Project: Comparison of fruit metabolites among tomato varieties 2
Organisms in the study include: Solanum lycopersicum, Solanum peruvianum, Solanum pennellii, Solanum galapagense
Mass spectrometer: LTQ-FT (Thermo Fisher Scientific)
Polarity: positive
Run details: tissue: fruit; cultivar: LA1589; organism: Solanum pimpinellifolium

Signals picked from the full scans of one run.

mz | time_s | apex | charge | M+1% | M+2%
309.999 | 255 | 3.4e5 | - | - | -
610.289 | 262 | 3.0e5 | - | - | -
235.181 | 271 | 2.4e5 | - | - | -
235.181 | 274 | 2.8e5 | - | - | -
235.181 | 281 | 2.5e5 | - | - | -
311.997 | 286 | 1.2e5 | 1 | 9 | 11
309.998 | 290 | 4.0e5 | - | - | -
311.996 | 293 | 1.2e5 | 1 | 14 | 11
308.001 | 311 | 5.1e5 | 1 | 13 | 101
610.286 | 312 | 4.0e5 | - | - | -
235.181 | 312 | 2.7e5 | 1 | 16 | -
311.995 | 312 | 1.5e5 | - | - | -
308.001 | 316 | 4.5e5 | 1 | 15 | 2
235.181 | 325 | 2.7e5 | - | - | -
308.002 | 329 | 4.2e5 | - | - | -
311.996 | 329 | 1.2e5 | - | - | -
309.999 | 338 | 3.2e5 | - | - | -
810.922 | 345 | 6.0e5 | 2 | 52 | -
310.000 | 348 | 3.3e5 | 1 | 16 | 31
235.182 | 348 | 1.7e5 | 1 | 19 | -
308.001 | 352 | 4.6e5 | - | - | -
235.181 | 352 | 3.0e5 | 1 | 13 | -
811.421 | 354 | 3.6e5 | - | - | -
610.286 | 354 | 3.5e5 | - | - | -
308.001 | 355 | 4.3e5 | - | - | -
649.218 | 373 | 5.2e5 | 1 | 27 | 4
325.112 | 375 | 6.1e6 | 1 | 11 | 2
487.166 | 375 | 2.3e5 | 1 | 23 | -
355.123 | 375 | 1.1e5 | - | - | -
204.087 | 376 | 1.5e5 | - | - | -
505.176 | 376 | 9.4e4 | - | - | -
667.229 | 378 | 1.5e5 | 1 | 24 | -
235.180 | 378 | 1.0e5 | 1 | 20 | -
191.103 | 381 | 1.4e5 | - | - | -
222.097 | 381 | 1.0e5 | - | - | -
376.038 | 383 | 2.3e5 | 1 | 15 | -
810.414 | 384 | 1.0e5 | 2 | 87 | -
381.079 | 386 | 2.1e5 | 1 | 11 | -
276.119 | 387 | 1.7e5 | - | - | -
723.193 | 387 | 1.4e5 | 1 | 26 | -
